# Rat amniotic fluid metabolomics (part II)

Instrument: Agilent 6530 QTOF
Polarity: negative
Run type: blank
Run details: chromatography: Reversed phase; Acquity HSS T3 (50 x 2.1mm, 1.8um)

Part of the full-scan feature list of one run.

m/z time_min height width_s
134.894 22.50 6.6e3 12
601.422 22.50 5.7e3 2
323.223 22.50 5.4e3 2
397.126 22.50 5.0e3 3
398.116 22.50 5.0e3 3
663.378 22.50 4.4e3 2
782.570 22.50 4.1e3 3
413.191 22.50 4.0e3 3
657.367 22.50 3.8e3 4
889.583 22.50 3.2e3 2
682.400 22.50 3.1e3 4
707.394 22.50 3.1e3 3
453.351 22.50 2.7e3 6
392.166 22.50 2.7e3 4
712.442 22.50 2.4e3 4
872.625 22.50 2.4e3 3
914.599 22.50 2.2e3 2
939.608 22.50 1.8e3 2
680.404 22.50 1.5e3 4
297.152 22.50 1.5e3 8
311.324 22.50 1.5e3 4
516.324 22.51 1.0e4 3
609.490 22.51 1.0e4 4
577.423 22.51 9.2e3 3
758.570 22.51 9.2e3 3
335.177 22.51 5.0e3 4
315.192 22.51 4.2e3 3
612.301 22.51 3.7e3 3
450.170 22.51 3.4e3 4
824.576 22.51 3.2e3 3
598.287 22.51 2.5e3 3
826.561 22.51 2.5e3 3
645.410 22.51 2.4e3 2
584.324 22.51 2.4e3 3
660.361 22.51 2.0e3 3
325.216 22.51 1.9e3 2
464.155 22.51 1.7e3 4
440.341 22.51 1.7e3 9
892.584 22.51 1.7e3 3
871.613 22.51 1.6e3 3
649.336 22.51 1.4e3 3
407.172 22.51 8.3e3 4
623.504 22.51 7.8e3 5
411.310 22.51 5.1e3 3
594.350 22.51 4.6e3 4
406.146 22.51 4.4e3 4
425.149 22.51 4.0e3 7
582.334 22.51 3.7e3 3
459.310 22.51 3.7e3 8
415.283 22.51 2.7e3 4
504.316 22.51 2.6e3 3
405.092 22.51 2.1e3 3
529.353 22.51 1.6e3 3
373.274 22.51 1.4e3 2
469.384 22.52 3.8e3 5
455.348 22.52 3.0e3 4
415.119 22.52 2.5e3 3
479.344 22.52 2.2e3 6
417.123 22.52 1.9e3 3
427.153 22.52 1.8e3 4
477.340 22.52 1.6e3 5
487.342 22.53 6.0e3 9
265.218 22.53 4.4e3 2
171.103 22.53 3.6e3 3
539.389 22.53 3.1e3 5
423.314 22.53 1.9e3 4
550.353 22.54 7.3e3 3
564.323 22.54 1.7e3 7
501.328 22.54 1.6e3 11
532.362 22.54 1.5e3 5
985.669 22.55 2.7e3 3
914.644 22.55 2.4e3 2
988.715 22.55 2.3e3 5
801.577 22.55 2.3e3 3
530.298 22.55 2.0e3 2
990.727 22.55 1.6e3 5
560.332 22.56 9.7e3 4
654.309 22.56 7.6e3 4
297.243 22.56 6.1e3 6
508.364 22.56 3.1e3 2
413.322 22.56 2.7e3 5
614.364 22.56 2.6e3 3
834.535 22.56 2.5e3 4
641.300 22.56 2.2e3 4
360.268 22.56 2.2e3 3
704.344 22.56 1.8e3 2
363.230 22.56 1.8e3 4
940.661 22.56 1.7e3 3
974.705 22.56 1.6e3 4
916.659 22.56 1.5e3 2
383.173 22.56 9.0e3 5
634.389 22.56 7.7e3 3
817.586 22.56 7.3e3 3
609.366 22.56 6.4e3 3
289.195 22.56 5.2e3 3
426.171 22.56 4.9e3 6
844.572 22.56 4.8e3 3
389.193 22.56 4.7e3 3
659.382 22.56 3.3e3 4
611.361 22.56 3.2e3 5
398.140 22.56 3.1e3 4
580.364 22.56 2.9e3 5
368.168 22.56 2.7e3 4
440.152 22.56 2.5e3 4
799.610 22.56 2.5e3 3
648.369 22.56 2.5e3 3
473.322 22.56 2.4e3 9
379.157 22.56 2.3e3 4
407.153 22.56 2.1e3 4
601.341 22.56 1.9e3 4
349.207 22.56 1.8e3 4
291.192 22.56 1.7e3 2
906.544 22.56 1.6e3 3
374.116 22.57 4.8e3 3
373.126 22.57 4.3e3 4
867.599 22.57 2.0e3 3
934.669 22.57 1.5e3 4
485.382 22.58 8.4e3 2
726.456 22.58 7.8e3 4
382.147 22.58 5.1e3 6
599.341 22.58 2.3e3 5
716.427 22.58 2.2e3 4
403.146 22.58 1.7e3 7
393.122 22.58 1.7e3 5
668.412 22.58 1.6e3 4
114.934 22.58 1.4e3 15
382.144 22.59 5.4e3 6
694.430 22.59 4.2e3 4
760.585 22.59 3.7e3 3
98.939 22.59 3.5e3 16
451.164 22.59 3.3e3 5
391.121 22.59 2.7e3 5
551.386 22.59 2.7e3 3
494.389 22.59 2.7e3 7
639.343 22.59 1.6e3 4
542.338 22.60 8.9e3 2
365.247 22.60 6.3e3 3
620.356 22.60 3.8e3 3
145.925 22.60 2.2e3 9
622.382 22.60 1.8e3 4
341.143 22.60 1.8e3 2
269.213 22.60 1.7e3 4
567.358 22.60 1.7e3 4
530.308 22.60 1.6e3 2
128.949 22.61 5.2e3 15
540.427 22.61 2.4e3 4
375.275 22.61 2.2e3 3
115.921 22.61 1.5e3 12
469.360 22.61 8.1e3 4
353.274 22.61 2.1e3 4
605.436 22.61 2.1e3 9
541.365 22.61 1.9e3 2
287.221 22.61 1.7e3 3
242.944 22.61 1.5e3 4
401.289 22.62 4.6e3 3
626.320 22.62 3.1e3 3
285.243 22.62 2.7e3 4
698.322 22.63 5.7e3 4
395.314 22.63 2.6e3 3
766.310 22.63 2.2e3 2
954.678 22.63 1.6e3 3
450.307 22.64 3.0e3 5
548.297 22.64 2.9e3 5
315.235 22.64 2.2e3 3
699.323 22.64 2.1e3 3
508.346 22.65 5.9e3 3
587.505 22.65 5.6e3 2
573.489 22.65 3.4e3 2
309.205 22.65 3.3e3 5
255.232 22.65 2.7e3 3
764.582 22.65 2.4e3 3
414.173 22.65 1.7e3 3
415.321 22.66 8.4e3 3
385.332 22.66 6.0e3 4
611.484 22.66 2.9e3 6
287.223 22.66 2.6e3 4
938.684 22.66 3.0e3 2
747.593 22.66 2.0e3 3
677.455 22.67 6.0e3 2
759.426 22.67 2.1e3 2
853.589 22.67 1.4e3 4
649.521 22.68 1.0e4 3
299.258 22.68 9.0e3 3
427.159 22.68 8.0e3 3
691.409 22.68 6.3e3 3
283.247 22.68 5.4e3 3
734.420 22.68 4.3e3 3
476.187 22.68 4.0e3 4
715.405 22.68 4.0e3 2
993.642 22.68 3.8e3 2
894.586 22.68 3.8e3 2
988.713 22.68 2.3e3 5
738.394 22.68 2.1e3 2
962.702 22.68 1.7e3 5
361.192 22.69 9.2e3 3
943.639 22.69 6.3e3 2
969.641 22.69 4.5e3 2
385.193 22.69 3.2e3 3
966.675 22.69 2.4e3 4
448.149 22.69 2.1e3 3
942.675 22.69 1.7e3 5
533.384 22.70 1.0e4 4
422.133 22.70 9.6e3 3
607.460 22.70 8.4e3 3
919.633 22.70 8.0e3 3
407.316 22.70 7.9e3 3
401.290 22.70 7.2e3 3
477.354 22.70 6.3e3 4
475.343 22.70 5.0e3 4
553.406 22.70 4.9e3 8
870.583 22.70 4.6e3 3
901.661 22.70 4.0e3 2
682.390 22.70 3.2e3 3
452.345 22.70 3.1e3 5
685.403 22.70 2.9e3 3
925.655 22.70 2.6e3 3
697.438 22.70 2.2e3 3
664.406 22.70 2.2e3 3
490.163 22.70 2.1e3 6
425.347 22.70 2.0e3 3
907.673 22.70 1.9e3 2
579.425 22.70 1.8e3 6
377.444 22.70 1.6e3 9
552.393 22.70 1.6e3 3
686.421 22.71 1.0e4 4
417.301 22.71 9.7e3 3
495.396 22.71 9.1e3 4
490.361 22.71 9.0e3 3
452.186 22.71 8.9e3 4
436.125 22.71 8.6e3 3
117.929 22.71 8.3e3 3
479.346 22.71 7.7e3 3
521.405 22.71 7.6e3 3
191.860 22.71 7.5e3 3
193.857 22.71 7.1e3 3
405.300 22.71 6.7e3 3
487.344 22.71 6.1e3 4
711.418 22.71 5.1e3 5
466.164 22.71 4.5e3 5
551.398 22.71 4.5e3 3
118.927 22.71 4.3e3 4
444.071 22.71 4.0e3 3
377.165 22.71 3.9e3 4
114.934 22.71 3.0e3 3
215.033 22.71 2.8e3 3
411.319 22.71 2.6e3 5
110.976 22.71 2.6e3 4
195.853 22.71 2.5e3 3
497.374 22.71 2.5e3 4
353.203 22.71 2.4e3 3
701.393 22.71 2.3e3 4
641.411 22.71 2.0e3 2
217.952 22.71 2.0e3 7
447.148 22.71 1.9e3 3
378.163 22.71 1.8e3 4
179.056 22.71 1.8e3 4
436.317 22.71 1.7e3 4
623.449 22.71 1.6e3 4
603.427 22.71 1.5e3 7
718.431 22.71 1.4e3 4
615.475 22.71 1.4e3 6
658.391 22.71 8.6e3 4
424.152 22.71 8.5e3 4
415.207 22.71 6.4e3 4
661.401 22.71 5.5e3 4
650.445 22.71 4.3e3 2
396.141 22.71 4.1e3 3
494.107 22.71 4.0e3 4
408.161 22.71 3.8e3 6
883.675 22.71 3.7e3 3
380.265 22.71 3.5e3 3
455.334 22.71 3.5e3 5
736.384 22.71 3.0e3 3
155.866 22.71 3.0e3 4
456.139 22.71 2.3e3 4
738.374 22.71 2.3e3 2
829.606 22.71 2.2e3 2
197.808 22.71 2.0e3 2
732.427 22.71 2.0e3 4
416.125 22.71 1.9e3 3
746.432 22.71 1.9e3 4
503.354 22.71 1.6e3 5
951.662 22.71 1.6e3 3
444.151 22.71 1.5e3 2
594.378 22.72 7.9e3 4
153.868 22.72 4.7e3 4
694.430 22.72 3.8e3 4
414.128 22.72 3.7e3 4
492.115 22.72 3.6e3 3
488.159 22.72 2.6e3 4
502.171 22.72 2.6e3 2
653.369 22.72 2.3e3 3
750.393 22.72 2.2e3 3
394.182 22.72 1.9e3 4
504.168 22.72 1.8e3 3
508.125 22.72 1.7e3 3
434.170 22.72 1.6e3 4
409.188 22.73 8.9e3 6
407.105 22.73 2.4e3 4
708.442 22.73 2.4e3 5
409.103 22.73 2.0e3 4
584.347 22.73 1.6e3 2
652.368 22.73 1.6e3 2
417.133 22.74 2.3e3 3
557.389 22.74 2.0e3 5
419.136 22.74 1.6e3 4
427.164 22.75 3.5e3 5
477.180 22.75 3.0e3 6
400.333 22.75 1.9e3 3
386.133 22.75 1.6e3 2
417.139 22.76 2.3e3 3
599.506 22.76 1.6e3 3
174.956 22.77 4.2e3 6
480.367 22.77 2.4e3 8
552.370 22.78 4.6e3 3
397.236 22.78 4.6e3 3
441.369 22.78 4.0e3 4
398.235 22.78 3.2e3 4
661.520 22.78 2.8e3 2
448.152 22.78 2.5e3 4
459.209 22.78 1.8e3 2
675.534 22.78 1.8e3 2
554.405 22.78 1.6e3 5
639.357 22.79 1.0e4 3
689.374 22.79 1.8e3 3
633.332 22.79 1.4e3 2
589.448 22.80 8.8e3 3
582.382 22.80 3.1e3 3
691.383 22.80 2.6e3 3
635.344 22.80 1.9e3 2
632.333 22.80 1.9e3 2
636.340 22.80 1.7e3 3
565.281 22.80 1.5e3 6
545.259 22.81 4.5e3 6
546.262 22.81 1.9e3 8
659.327 22.81 1.9e3 3
450.166 22.81 5.3e3 6
528.259 22.81 4.1e3 4
492.114 22.81 3.7e3 5
431.192 22.81 3.6e3 6
620.344 22.81 3.3e3 6
621.358 22.81 3.3e3 6
564.241 22.81 3.1e3 5
529.288 22.81 3.0e3 7
405.310 22.81 2.3e3 5
739.517 22.81 2.3e3 4
188.902 22.81 2.0e3 5
656.323 22.81 1.9e3 4
362.284 22.81 1.8e3 2
626.310 22.81 1.8e3 5
548.278 22.81 1.7e3 10
664.293 22.81 1.6e3 2
379.270 22.82 9.7e3 7
128.949 22.82 9.1e3 11
132.942 22.82 8.6e3 11
385.191 22.82 7.7e3 5
475.354 22.82 6.6e3 3
637.519 22.82 5.1e3 3
384.161 22.82 4.6e3 4
325.194 22.82 4.0e3 3
353.177 22.82 3.6e3 3
442.165 22.82 3.3e3 4
115.921 22.82 3.1e3 10
353.267 22.82 2.8e3 3
490.156 22.82 2.5e3 3
488.160 22.82 2.5e3 4
413.329 22.82 2.5e3 4
283.263 22.82 2.5e3 6
548.438 22.82 2.4e3 5
530.281 22.82 2.4e3 4
585.402 22.82 2.4e3 6
670.432 22.82 2.2e3 3
438.334 22.82 2.2e3 3
470.113 22.82 1.7e3 4
577.421 22.82 1.6e3 6
271.228 22.82 1.5e3 4
807.510 22.82 1.4e3 4
544.252 22.82 1.4e3 7
412.125 22.83 9.6e3 3
497.389 22.83 9.2e3 3
409.332 22.83 9.1e3 6
428.188 22.83 9.0e3 4
400.156 22.83 8.7e3 4
117.929 22.83 8.7e3 3
416.078 22.83 8.5e3 3
479.373 22.83 8.5e3 6
563.430 22.83 8.2e3 3
805.661 22.83 7.9e3 3
610.394 22.83 7.6e3 2
418.073 22.83 7.5e3 3
193.857 22.83 7.4e3 3
191.860 22.83 7.3e3 3
397.333 22.83 7.0e3 3
373.238 22.83 5.6e3 3
102.934 22.83 5.1e3 11
873.646 22.83 5.1e3 3
118.926 22.83 4.9e3 3
651.534 22.83 4.8e3 3
477.360 22.83 4.6e3 4
823.633 22.83 4.3e3 3
